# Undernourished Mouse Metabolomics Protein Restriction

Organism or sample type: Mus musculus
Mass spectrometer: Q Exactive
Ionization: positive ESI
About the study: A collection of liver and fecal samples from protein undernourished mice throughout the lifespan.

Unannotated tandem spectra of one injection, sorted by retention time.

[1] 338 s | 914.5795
95.087,8;105.071,8;107.087,9;145.103,9;159.119,9;213.167,9;355.268,90;373.279,100;391.289,12;408.316,30

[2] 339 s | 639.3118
124.078,19;229.137,14;257.132,12;273.164,20;301.159,100;328.145,14;429.172,57;431.187,59;516.242,24;639.311,45

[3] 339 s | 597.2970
81.071,8;126.024,42;133.103,8;147.119,8;201.167,12;208.067,8;215.183,8;339.273,9;464.290,100;482.300,16

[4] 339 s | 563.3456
60.082,19;67.055,10;81.071,12;85.030,72;93.071,11;121.103,11;126.024,34;144.104,9;438.328,15;563.344,100

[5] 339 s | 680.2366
466.128,7;525.140,56;526.147,10;527.118,7;528.126,15;542.142,22;543.149,30;545.130,26;648.203,7;680.236,100

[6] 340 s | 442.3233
95.087,18;119.087,16;133.103,15;145.104,15;157.103,13;159.120,15;335.240,16;353.252,74;371.263,100;389.273,63

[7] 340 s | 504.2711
95.087,7;119.087,7;157.103,8;159.120,9;211.151,9;335.242,13;353.252,41;371.263,100;389.273,11;424.312,42

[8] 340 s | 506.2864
81.071,11;105.071,11;107.087,15;119.087,13;133.103,10;145.103,13;159.119,12;213.167,12;355.268,100;373.279,92

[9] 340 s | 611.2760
126.024,78;208.067,21;227.147,18;317.231,21;335.241,58;460.257,47;478.269,100;496.280,28;514.291,65;531.317,18

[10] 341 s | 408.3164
81.071,15;95.087,14;105.071,14;107.087,16;119.087,16;145.104,13;159.119,11;165.093,11;355.268,100;373.279,53

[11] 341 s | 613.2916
126.024,67;199.151,14;209.136,20;227.146,15;319.247,20;337.257,37;462.274,100;480.284,54;498.296,38;516.306,17

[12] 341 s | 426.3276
81.071,19;93.071,17;107.087,17;133.103,18;147.119,17;159.119,25;165.094,45;337.258,18;355.268,100;373.279,68
